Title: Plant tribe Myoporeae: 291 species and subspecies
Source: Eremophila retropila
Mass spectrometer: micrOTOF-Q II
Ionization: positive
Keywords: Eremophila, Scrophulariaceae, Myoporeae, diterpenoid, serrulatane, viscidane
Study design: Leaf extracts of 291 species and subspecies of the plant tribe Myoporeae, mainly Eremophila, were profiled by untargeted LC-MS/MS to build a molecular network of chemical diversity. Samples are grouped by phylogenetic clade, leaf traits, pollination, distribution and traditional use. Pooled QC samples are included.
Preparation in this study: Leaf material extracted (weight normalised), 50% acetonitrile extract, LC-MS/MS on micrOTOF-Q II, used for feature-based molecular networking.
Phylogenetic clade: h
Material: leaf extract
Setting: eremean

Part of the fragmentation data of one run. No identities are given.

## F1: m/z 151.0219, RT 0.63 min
66.020 26
68.016 6
68.982 100
69.983 12
70.978 14
82.012 23
86.992 28
96.988 21
105.007 5
110.008 61
111.008 7
112.005 6
128.019 36
129.023 6
130.020 7
136.098 5

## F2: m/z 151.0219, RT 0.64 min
66.018 27
67.018 5
68.017 5
68.981 100
69.982 16
70.979 12
82.014 19
86.994 26
96.988 11
105.003 6
110.008 40
111.006 5
112.008 4
128.019 17
146.027 4

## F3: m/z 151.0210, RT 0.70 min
66.019 26
68.982 100
69.983 10
70.979 11
82.013 18
83.015 4
86.991 21
88.991 5
96.989 8
100.025 4
105.002 4
110.008 40
111.010 4
112.009 4
128.019 26

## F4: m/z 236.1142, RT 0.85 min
87.043 68
117.066 7
132.081 36
146.087 6
148.094 5
150.091 100
151.101 14
152.099 8
154.971 6
176.074 8
194.081 6
208.098 6
220.100 7
220.143 6

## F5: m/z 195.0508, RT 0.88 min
77.038 46
78.040 6
79.054 8
81.033 7
81.069 20
91.054 49
93.071 40
103.054 30
105.042 5
105.069 6
121.065 100
122.073 8
131.047 5
131.067 5
149.059 20
159.042 4

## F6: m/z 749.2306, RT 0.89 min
149.060 8
167.070 8
177.054 11
195.065 100
196.069 10
213.076 80
214.081 11

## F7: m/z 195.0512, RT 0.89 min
53.037 5
77.039 37
79.055 9
81.034 4
81.068 14
91.055 38
92.057 7
93.071 38
94.074 7
95.048 5
103.054 24
105.067 11
121.065 100
122.069 6
131.049 7
134.033 5
149.060 22
150.061 5

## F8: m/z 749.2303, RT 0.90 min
149.060 7
167.070 5
177.055 12
195.065 100
196.069 9
213.076 83
214.079 8
357.118 4

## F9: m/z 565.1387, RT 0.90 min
325.068 19
379.081 55
391.082 24
397.097 42
409.092 99
410.087 18
415.094 19
427.102 100
428.106 37
439.098 21
445.110 50
457.113 38
469.110 50
475.118 19
481.108 34
493.114 25
499.127 59
511.120 75
529.132 76
530.134 19
547.150 48
565.144 20

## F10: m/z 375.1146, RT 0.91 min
81.068 7
105.071 10
121.066 26
131.044 6
149.058 100
150.062 10
151.083 7
159.041 7
167.066 12
177.058 61
178.057 6
179.068 32
195.063 35
196.065 5
213.080 7
215.095 11
215.227 6
235.160 6
242.178 5

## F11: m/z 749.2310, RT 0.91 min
149.060 8
167.071 5
177.055 12
195.065 100
196.069 10
213.075 85
214.079 9
357.117 5

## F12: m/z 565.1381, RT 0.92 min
325.073 22
379.084 44
391.078 23
397.087 34
409.090 77
410.104 18
427.100 100
428.105 23
439.098 16
445.112 53
457.107 33
469.114 41
481.108 38
493.121 25
499.120 31
511.121 76
512.124 24
529.138 61
530.135 29
547.146 41
548.144 23
565.145 17

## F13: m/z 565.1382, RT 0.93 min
325.072 17
379.084 37
391.074 22
397.093 32
409.093 70
415.102 15
427.100 100
428.107 16
445.109 34
451.102 16
457.116 29
469.115 30
475.114 17
481.115 33
493.114 24
499.124 35
511.123 69
512.126 24
529.133 63
530.142 22
547.150 45
548.160 17

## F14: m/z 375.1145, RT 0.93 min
81.070 11
91.062 5
121.064 18
149.060 100
150.069 7
151.074 9
167.071 11
177.054 44
178.099 8
179.072 10
195.067 23
196.064 7
197.066 7
213.071 6
215.089 9
243.090 6

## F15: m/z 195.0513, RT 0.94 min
77.038 40
78.042 8
79.055 9
81.031 9
81.070 14
91.055 52
93.069 35
103.053 20
105.047 4
105.069 8
121.065 100
122.069 9
131.050 5
149.059 16
150.058 5

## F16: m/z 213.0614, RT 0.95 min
77.038 14
79.055 11
81.070 19
87.008 6
91.056 24
93.070 25
94.073 9
95.079 5
103.055 29
104.052 6
105.069 13
109.067 5
111.047 5
114.146 7
121.064 100
131.051 10
133.063 8
147.033 4
149.061 19
150.061 5

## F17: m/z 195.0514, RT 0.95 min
77.038 36
79.055 8
81.032 6
81.070 16
91.054 42
93.072 33
95.050 6
103.055 25
105.044 9
105.070 5
121.065 100
131.053 6
149.060 22

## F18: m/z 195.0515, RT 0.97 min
77.038 37
78.043 4
79.055 7
81.069 9
91.055 38
93.070 25
95.049 5
103.055 17
105.044 6
105.069 6
121.065 100
131.046 6
149.060 19

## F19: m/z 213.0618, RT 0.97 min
77.039 21
79.055 15
81.070 31
91.054 27
93.069 31
95.047 8
103.054 15
105.070 13
107.050 8
121.066 100
122.069 9
122.101 6
131.052 9
149.058 35
159.043 6

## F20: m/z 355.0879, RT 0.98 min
69.030 5
93.069 6
97.029 5
121.063 12
135.057 4
145.029 6
146.032 5
149.060 27
163.040 100
164.039 12
167.067 6
177.054 37
195.065 30

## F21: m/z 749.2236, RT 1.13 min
149.057 8
177.055 16
195.065 100
196.068 14
213.076 79
214.083 11

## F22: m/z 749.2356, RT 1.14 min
149.059 11
177.055 10
195.065 100
196.069 13
213.076 77
214.079 12
375.121 6

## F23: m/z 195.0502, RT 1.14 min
77.038 30
79.054 11
81.031 9
81.069 5
91.054 36
93.068 20
94.068 5
95.050 4
103.053 25
105.069 7
107.048 4
121.065 100
133.068 5
149.059 18

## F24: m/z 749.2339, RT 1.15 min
149.061 7
167.069 7
177.052 12
195.065 100
196.071 10
213.077 75
214.080 9

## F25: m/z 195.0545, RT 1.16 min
77.038 31
78.045 4
79.055 7
81.033 10
81.067 17
91.054 54
92.056 5
93.070 40
95.049 5
103.054 25
104.058 6
105.048 4
121.064 100
122.070 8
149.056 29

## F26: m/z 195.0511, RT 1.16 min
77.038 41
79.053 9
81.031 6
81.073 8
91.055 42
92.055 5
93.069 32
103.055 28
121.065 100
131.052 5
149.057 17

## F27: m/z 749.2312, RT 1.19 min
149.059 9
167.071 6
177.056 9
195.065 100
196.069 11
213.076 89
214.078 9

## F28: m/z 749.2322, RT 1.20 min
149.061 10
167.070 7
177.056 12
195.065 100
196.071 9
213.076 86
214.078 7

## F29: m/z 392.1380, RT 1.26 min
85.026 8
121.065 22
145.044 4
149.059 100
150.062 11
159.047 8
167.068 21
177.054 66
178.060 5
195.068 49
196.073 5
213.077 7

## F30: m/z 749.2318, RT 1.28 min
149.060 7
167.069 5
177.054 8
195.065 100
196.069 10
213.075 81
214.078 8
357.118 4

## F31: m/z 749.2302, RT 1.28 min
149.059 9
167.071 6
177.054 10
195.065 100
196.068 11
213.076 81
214.081 7
357.119 5

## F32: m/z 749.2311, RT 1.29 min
149.060 11
167.071 7
177.054 10
195.065 100
196.067 9
213.075 78
214.080 9

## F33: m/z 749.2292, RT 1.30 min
149.058 7
177.055 9
195.065 100
196.068 10
213.076 75
214.078 7

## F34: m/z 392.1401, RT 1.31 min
85.028 7
91.050 4
93.068 4
121.065 19
127.036 4
149.059 100
150.061 15
151.066 8
159.045 9
167.075 15
177.055 72
178.056 6
179.061 8
195.066 55
196.066 8
213.072 10

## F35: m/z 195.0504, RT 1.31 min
77.039 45
78.040 6
79.054 5
81.035 6
81.069 10
82.074 4
91.055 41
93.070 41
95.050 7
103.057 22
105.070 5
107.051 8
121.065 100
122.067 5
131.050 6
149.059 29

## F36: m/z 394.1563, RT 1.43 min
109.066 6
119.132 6
121.063 10
135.079 19
146.050 7
149.062 21
151.076 9
152.081 7
153.067 7
161.062 10
167.071 6
177.056 7
179.070 100
180.072 22
195.066 10
196.066 5
197.083 23
197.147 5
197.200 5
199.080 5
215.094 35
216.092 5

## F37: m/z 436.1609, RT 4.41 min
81.069 7
85.026 7
97.027 4
109.061 9
133.069 6
145.044 5
151.073 30
161.062 8
169.087 8
179.070 100
180.072 14
197.083 35
221.092 5
239.089 6

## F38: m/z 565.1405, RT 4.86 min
337.066 12
379.082 28
391.087 13
397.086 23
409.095 83
410.092 24
421.101 14
427.104 100
428.117 19
445.112 19
457.122 25
469.108 29
475.118 15
481.118 30
482.110 12
493.117 15
499.127 22
511.122 72
512.119 14
529.131 56
530.140 17
547.142 36

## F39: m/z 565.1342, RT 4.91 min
325.066 19
337.068 18
355.077 29
379.076 34
391.075 26
397.088 18
409.096 71
421.080 23
427.103 100
428.106 25
445.117 19
457.119 41
469.108 29
475.119 16
481.119 17
493.106 22
499.122 46
511.122 84
512.126 28
529.129 77
530.141 38
547.144 60

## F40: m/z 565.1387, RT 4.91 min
355.083 13
379.077 25
391.086 22
397.087 23
409.090 54
410.096 14
427.099 100
428.105 28
445.110 28
457.103 27
469.114 14
475.114 20
481.110 36
482.107 13
493.116 13
499.127 45
511.120 63
512.127 18
529.127 62
530.123 14
547.146 34
548.148 13

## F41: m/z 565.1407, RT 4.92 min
355.079 20
379.077 38
391.083 19
409.092 87
415.094 18
427.102 100
428.107 20
445.108 30
457.118 29
469.104 18
469.174 20
470.122 19
475.113 20
481.116 28
493.100 27
499.123 42
500.122 19
511.122 69
512.122 25
529.137 68
530.131 27
547.148 41

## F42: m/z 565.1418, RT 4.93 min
325.077 17
379.082 42
391.079 18
397.093 21
409.093 59
410.092 20
427.102 100
428.103 26
439.097 18
445.109 22
457.105 23
469.120 46
475.114 18
481.112 28
493.106 27
499.122 33
511.122 53
512.120 21
529.128 58
530.133 22
547.138 35
548.151 19

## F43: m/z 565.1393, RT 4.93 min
337.067 17
355.083 30
379.083 35
391.081 18
397.092 19
409.091 95
410.094 20
427.099 100
428.103 23
439.098 17
445.111 31
457.115 27
469.113 32
475.122 18
481.118 23
493.121 27
499.122 37
511.122 63
512.123 20
529.135 66
530.137 34
547.147 54

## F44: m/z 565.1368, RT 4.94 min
325.070 18
379.079 39
391.082 16
397.094 23
409.089 75
410.094 19
427.103 100
428.107 31
445.109 34
451.098 21
457.102 35
469.114 35
475.116 19
481.114 36
493.113 21
499.126 32
500.124 15
511.121 76
512.129 18
529.136 73
530.129 25
547.138 48

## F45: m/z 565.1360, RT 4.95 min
379.085 31
391.082 23
397.093 19
409.088 100
427.101 88
428.103 23
439.098 20
445.114 36
445.167 19
451.107 17
457.108 22
469.113 22
481.114 36
482.115 18
493.112 27
499.129 35
511.115 65
512.127 21
529.138 69
530.143 17
547.141 37
548.143 18

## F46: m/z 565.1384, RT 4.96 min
325.072 23
379.083 60
391.079 25
397.087 38
409.089 100
410.098 28
415.101 22
421.094 24
427.099 93
428.099 21
445.113 40
457.112 38
469.107 36
475.111 22
481.108 39
493.113 23
499.121 57
500.118 20
511.126 73
512.127 21
529.134 87
547.141 48

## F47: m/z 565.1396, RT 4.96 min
325.076 22
337.067 18
379.084 39
391.076 21
397.095 31
409.092 77
410.094 29
415.105 20
427.105 100
428.103 33
445.108 50
457.113 32
469.112 41
481.109 36
493.108 24
499.126 44
511.122 80
512.129 20
529.133 81
530.144 28
547.145 53
565.148 18

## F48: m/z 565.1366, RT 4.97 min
325.069 20
355.079 18
379.079 41
391.079 20
397.099 32
409.092 76
410.093 26
427.102 100
428.108 27
445.113 42
446.112 18
457.111 35
469.113 47
475.103 19
481.116 32
493.117 25
499.129 30
511.122 75
512.128 24
529.135 78
530.139 21
547.146 46

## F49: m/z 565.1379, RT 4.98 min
379.080 41
391.082 18
397.090 41
409.090 85
410.094 20
427.104 100
428.100 28
439.106 18
445.116 53
451.103 31
457.108 36
469.112 35
481.115 34
493.106 28
499.122 42
500.128 17
511.118 65
512.128 28
529.131 89
530.135 23
547.138 54
548.138 22

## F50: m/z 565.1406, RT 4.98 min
379.078 42
391.085 16
397.090 32
409.090 74
410.093 19
415.093 17
427.104 100
428.104 21
445.112 46
451.108 16
457.112 39
469.117 36
470.114 18
475.112 19
481.113 33
493.106 27
499.126 44
511.122 66
512.126 25
529.135 66
547.141 52
548.149 22

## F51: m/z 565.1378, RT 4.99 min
325.069 16
355.084 15
379.081 32
397.092 33
409.093 85
410.098 16
415.106 14
427.100 100
428.108 17
445.110 40
451.106 14
457.114 31
469.114 35
475.110 16
481.115 28
493.107 24
499.124 34
511.121 70
512.122 22
529.133 66
530.136 17
547.143 42

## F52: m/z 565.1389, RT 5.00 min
355.081 16
379.084 40
397.093 26
409.089 85
410.094 19
427.102 100
428.108 20
439.110 22
445.110 38
451.100 18
457.109 29
469.112 30
481.109 36
493.111 24
499.120 41
500.124 19
511.122 70
512.127 25
529.132 68
530.137 25
547.146 48
548.145 18

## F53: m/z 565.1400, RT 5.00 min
325.067 14
337.070 17
379.081 39
391.080 23
397.090 28
409.092 76
410.097 16
427.102 100
428.102 22
445.111 33
457.113 27
469.113 29
475.118 16
481.110 42
493.116 20
499.125 43
511.126 51
512.125 18
529.134 65
530.140 17
547.144 41
548.144 15

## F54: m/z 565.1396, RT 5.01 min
325.070 16
379.082 30
391.082 16
397.091 18
409.089 78
410.089 19
427.102 100
428.109 18
439.101 13
445.110 34
457.111 28
469.116 28
475.114 12
481.115 33
493.111 22
499.121 39
500.120 12
511.122 77
512.127 28
529.133 60
530.136 23
547.143 44

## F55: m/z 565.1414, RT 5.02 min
325.068 12
379.081 40
391.079 16
397.091 14
409.093 62
410.095 18
427.102 100
428.106 26
445.107 28
451.102 12
457.117 23
469.105 26
475.120 18
481.109 36
493.117 18
499.122 36
511.119 75
512.124 19
529.131 59
530.137 23
547.143 36
548.146 15

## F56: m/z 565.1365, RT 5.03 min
325.071 13
379.082 27
391.080 15
397.088 16
409.089 75
410.093 16
427.103 100
428.106 22
445.111 25
457.115 27
469.113 18
475.124 14
481.112 22
493.110 16
499.125 33
500.122 12
511.124 60
512.125 19
529.134 57
530.140 16
547.149 36
548.139 13

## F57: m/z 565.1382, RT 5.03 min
325.071 13
379.082 40
391.075 21
397.088 20
409.090 89
410.096 24
427.099 100
428.101 24
439.105 14
445.114 24
451.105 13
457.112 22
469.113 17
475.114 16
481.110 25
493.107 23
499.124 41
511.120 68
512.127 15
529.130 67
530.140 15
547.147 36

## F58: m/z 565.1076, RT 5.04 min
325.065 17
337.071 16
379.076 29
391.077 16
397.090 24
409.089 89
410.095 18
427.101 100
428.103 21
445.109 28
457.110 23
469.115 20
475.111 21
481.107 27
493.118 17
499.121 28
511.125 62
512.119 15
529.135 64
530.135 20
547.141 47
548.148 14

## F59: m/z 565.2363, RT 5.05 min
325.069 16
355.079 12
379.078 34
391.083 21
397.089 14
409.089 77
410.094 17
427.103 100
428.103 26
445.107 28
457.115 21
469.112 13
475.110 14
481.114 29
493.114 15
499.121 37
511.121 57
512.119 16
529.135 70
530.132 18
547.138 46
548.141 14

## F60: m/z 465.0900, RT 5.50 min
85.030 15
91.039 5
127.033 9
163.027 7
191.117 7
303.052 100
303.142 9
304.054 24
